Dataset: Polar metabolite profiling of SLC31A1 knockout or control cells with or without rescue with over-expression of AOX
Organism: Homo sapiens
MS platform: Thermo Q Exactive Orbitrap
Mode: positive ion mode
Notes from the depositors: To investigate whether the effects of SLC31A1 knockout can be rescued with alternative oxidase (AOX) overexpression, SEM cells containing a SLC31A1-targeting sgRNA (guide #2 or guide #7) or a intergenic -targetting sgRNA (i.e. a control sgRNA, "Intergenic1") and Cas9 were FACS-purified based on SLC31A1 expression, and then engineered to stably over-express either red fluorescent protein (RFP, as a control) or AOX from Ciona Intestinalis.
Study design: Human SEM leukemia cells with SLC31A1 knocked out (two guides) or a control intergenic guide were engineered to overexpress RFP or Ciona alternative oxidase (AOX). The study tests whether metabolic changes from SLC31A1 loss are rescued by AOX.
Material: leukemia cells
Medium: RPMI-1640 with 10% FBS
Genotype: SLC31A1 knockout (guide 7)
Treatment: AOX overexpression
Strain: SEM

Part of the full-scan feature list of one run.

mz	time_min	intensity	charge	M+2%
164.067	11.42	7.9e5	1	13
123.040	11.42	5.3e5	1	18
195.025	11.42	4.6e5	1	16
307.077	11.47	6.7e5	1	-
366.065	11.50	5.2e5	1	-
322.076	11.58	7.2e5	1	-
319.076	11.60	5.3e5	1	-
619.162	11.63	4.6e5	1	8
208.093	11.68	4.7e5	1	-
201.040	11.70	8.1e5	1	-
364.098	11.75	2.6e6	1	-
164.103	11.75	2.2e6	1	-
444.030	11.81	4.2e6	1	3
307.077	11.86	5.4e5	1	-
361.039	11.98	1.0e6	1	-
378.065	11.98	5.9e5	1	-
383.021	11.98	4.8e5	1	-
480.098	12.16	5.0e5	1	-
306.093	12.19	1.4e6	1	-
328.074	12.19	4.6e5	1	-
402.086	12.21	5.4e5	1	-
133.097	12.52	5.9e5	1	-
101.071	12.60	2.6e6	-	-
366.065	12.70	9.4e5	1	3
371.021	12.70	5.2e5	1	-
101.071	12.73	5.2e6	-	-
128.954	12.78	4.5e5	-	-
164.103	12.80	1.0e6	-	-
100.087	12.91	3.1e6	-	-
101.071	12.96	9.4e6	1	-
100.087	13.06	4.5e6	-	-
100.087	13.24	4.8e6	1	-
322.076	13.34	5.9e6	1	2
344.057	13.34	4.1e6	1	3
360.032	13.34	6.1e5	-	-
304.066	13.34	5.6e5	1	-
665.126	13.34	4.7e5	1	7
367.133	13.37	9.2e5	1	3
203.103	13.40	4.8e5	1	-
155.127	13.60	1.7e6	-	-
137.104	13.60	8.8e5	-	-
130.086	13.60	5.8e5	1	-
100.087	13.65	2.1e6	-	-
101.071	13.78	3.5e6	-	-
197.101	14.07	5.4e5	1	-
175.119	14.09	4.1e7	1	-
158.092	14.09	4.7e5	-	-
176.116	14.14	5.9e5	-	-
185.127	14.17	1.1e7	-	-
164.103	14.17	9.6e5	-	-
171.149	14.17	9.1e5	-	-
184.124	14.17	4.9e5	-	-
100.087	14.22	1.5e6	-	-
74.096	14.22	1.1e6	-	-
74.096	14.40	9.8e5	-	-
128.954	14.53	7.9e5	-	-
164.103	15.20	9.9e5	-	-
164.103	15.33	9.8e5	-	-
164.103	15.54	1.0e6	-	-
164.103	15.80	1.0e6	-	-
176.103	16.37	1.0e6	1	-
164.103	16.50	1.5e6	-	-
165.087	16.78	6.6e5	-	-
128.954	16.78	6.0e5	-	-
164.103	16.86	2.6e6	1	-
128.954	17.07	8.6e5	-	-
165.087	17.32	7.2e6	1	-
128.993	17.71	5.8e5	-	-
128.948	17.78	2.4e6	-	-
74.096	17.81	7.6e5	-	-
448.849	17.81	6.6e5	-	-
209.972	17.81	5.1e5	-	-
82.026	17.81	5.1e5	-	-
926.781	17.81	4.7e5	-	-
884.788	17.83	2.3e6	-	-
128.914	17.83	1.1e6	-	-
707.805	17.83	1.1e6	-	-
382.877	17.83	9.9e5	-	-
696.814	17.83	8.1e5	-	-
398.883	17.83	5.6e5	-	-
802.778	17.83	5.2e5	-	-
581.836	17.83	4.6e5	-	-
314.902	17.85	4.7e6	-	-
128.958	17.85	2.8e6	-	-
341.884	17.85	2.4e6	-	-
420.866	17.85	2.2e6	-	-
358.891	17.85	1.9e6	-	-
342.885	17.85	1.1e6	-	-
842.794	17.85	8.0e5	-	-
274.926	17.85	7.2e5	-	-
791.787	17.85	6.6e5	1	-
605.790	17.85	6.6e5	-	-
234.908	17.85	6.5e5	-	-
886.758	17.85	4.7e5	-	-
169.949	17.85	4.5e5	-	-
813.770	17.85	4.5e5	-	-
84.963	17.85	4.4e5	-	-
128.961	17.88	7.4e5	-	-
541.820	17.88	6.6e5	-	-
274.910	17.90	1.0e8	1	1
570.844	17.90	6.5e6	1	4
592.827	17.90	5.0e6	-	-
354.894	17.90	1.5e6	-	-
778.822	17.90	1.2e6	-	-
866.752	17.90	7.4e5	-	-
718.796	17.90	7.2e5	-	-
105.042	17.90	7.0e5	-	-
758.812	17.90	6.6e5	-	-
128.953	17.93	3.6e8	1	1
234.917	17.93	1.2e8	1	1
340.880	17.93	6.0e7	-	-
380.873	17.93	3.8e7	1	-
446.845	17.93	2.5e7	1	-
318.899	17.93	1.6e7	1	2
486.838	17.93	1.4e7	1	-
552.811	17.93	1.2e7	1	4
424.863	17.93	1.1e7	1	3
296.917	17.93	1.0e7	1	2
208.938	17.93	8.3e6	-	-
486.864	17.93	6.7e6	1	4
508.846	17.93	6.3e6	1	3
530.828	17.93	5.2e6	1	4
654.826	17.93	5.2e6	-	-
632.843	17.93	4.9e6	-	-
548.866	17.93	4.7e6	1	-
252.928	17.93	4.4e6	1	-
676.804	17.93	4.3e6	-	-
614.806	17.93	4.2e6	1	-
658.771	17.93	4.1e6	1	5
592.801	17.93	4.1e6	-	-
636.788	17.93	4.0e6	1	6
716.824	17.93	3.9e6	1	-
698.786	17.93	3.7e6	1	-
720.770	17.93	2.9e6	1	-
906.771	17.93	2.9e6	1	-
800.806	17.93	2.8e6	-	-
822.789	17.93	2.7e6	-	-
968.769	17.93	2.2e6	1	-
694.841	17.93	2.0e6	1	9
760.785	17.93	2.0e6	-	-
610.860	17.93	1.9e6	-	-
804.752	17.93	1.6e6	-	-
928.754	17.93	1.5e6	1	-
358.917	17.93	1.3e6	-	-
844.767	17.93	1.3e6	-	-
698.760	17.93	1.3e6	-	-
742.753	17.93	1.0e6	-	-
826.735	17.93	1.0e6	1	-
685.823	17.93	9.5e5	-	-
749.794	17.93	9.1e5	-	-
853.786	17.93	8.7e5	1	-
864.777	17.93	8.3e5	1	-
917.762	17.93	8.1e5	1	-
833.781	17.93	7.9e5	-	-
950.731	17.93	7.7e5	-	-
954.677	17.93	7.6e5	-	-
937.773	17.93	7.5e5	-	-
875.768	17.93	6.9e5	-	-
665.817	17.93	6.9e5	-	-
959.750	17.93	6.9e5	-	-
316.919	17.93	6.6e5	-	-
948.758	17.93	6.6e5	1	-
623.824	17.93	6.5e5	-	-
729.788	17.93	5.8e5	-	-
561.826	17.93	5.4e5	-	-
603.819	17.93	5.2e5	-	-
885.790	17.93	4.8e5	-	-
499.827	17.93	4.8e5	-	-
946.785	17.93	4.8e5	-	-
612.833	17.93	4.7e5	-	-
594.802	17.93	4.7e5	-	-
466.840	17.93	4.5e5	-	-
168.946	17.95	4.2e7	-	-
464.881	17.95	6.7e6	1	-
212.936	17.95	3.3e6	1	-
764.730	17.95	1.5e6	1	-
811.797	17.95	1.1e6	-	-
727.816	17.95	8.4e5	-	-
169.980	17.95	8.1e5	-	-
674.831	17.95	7.6e5	-	-
979.762	17.95	7.5e5	-	-
643.834	17.95	6.8e5	-	-
932.700	17.95	6.5e5	-	-
106.971	17.95	6.2e5	-	-
442.899	17.95	5.4e5	-	-
625.782	17.95	5.0e5	-	-
862.803	17.95	4.5e5	-	-
656.799	17.95	4.4e5	-	-
402.881	17.98	1.1e7	1	-
526.883	17.98	4.7e6	1	6
738.807	17.98	3.4e6	1	-
782.768	17.98	2.0e6	1	-
990.753	17.98	1.5e6	-	-
274.935	17.98	1.3e6	-	-
769.804	17.98	1.2e6	-	-
780.795	17.98	9.5e5	-	-
895.779	17.98	7.5e5	-	-
634.815	17.98	6.2e5	-	-
910.718	17.98	5.5e5	-	-
104.008	17.98	4.4e5	-	-
128.949	18.00	2.3e6	-	-
128.949	18.00	1.4e6	-	-
655.829	18.00	5.4e5	1	-
356.912	18.00	5.2e5	-	-
848.711	18.00	4.7e5	-	-
128.968	18.00	4.5e5	-	-
128.960	18.02	1.5e6	-	-
128.992	18.02	1.0e6	-	-
128.916	18.05	7.8e5	-	-
144.927	18.07	1.7e6	-	-
146.165	18.07	1.5e6	-	-
129.138	18.12	4.7e5	-	-
462.819	18.25	1.7e6	-	-
502.812	18.25	8.5e5	-	-
418.855	18.25	8.5e5	-	-
568.782	18.25	7.1e5	-	-
524.820	18.25	5.0e5	-	-
502.838	18.25	4.9e5	-	-
160.901	18.27	4.1e6	-	-
356.855	18.27	4.1e6	1	7
396.846	18.27	2.5e6	1	7
334.873	18.27	1.4e6	1	8
440.837	18.27	7.1e5	-	-
480.856	18.27	6.3e5	-	-
542.858	18.27	4.8e5	-	-
290.884	18.29	8.1e6	1	7
250.891	18.32	1.1e7	1	7
224.912	18.32	8.1e5	-	-
268.902	18.32	6.5e5	-	-
228.909	18.32	4.5e5	-	-
144.927	18.34	3.9e7	1	6
184.920	18.34	4.6e6	1	9
78.956	18.34	3.2e6	-	-
162.899	18.34	1.9e6	-	-
478.793	18.34	7.7e5	-	-
312.891	18.34	7.0e5	-	-
372.828	18.37	1.5e6	1	14
412.821	18.37	1.0e6	-	-
350.847	18.37	6.1e5	-	-
306.857	18.39	3.1e6	1	14
266.865	18.42	4.6e6	1	14
78.956	18.45	3.8e6	-	-
388.802	18.45	6.8e5	-	-
428.794	18.45	4.8e5	-	-
74.096	18.45	4.7e5	-	-
160.901	18.47	1.8e7	1	14
200.894	18.47	2.1e6	1	14
94.930	18.47	1.6e6	-	-
282.839	18.47	1.5e6	1	23
322.831	18.47	1.1e6	-	-
216.868	18.47	4.4e5	-	-
176.875	18.50	2.5e6	1	21
78.956	18.70	1.7e6	-	-
146.165	19.03	8.2e5	-	-
212.095	19.87	4.8e5	-	-
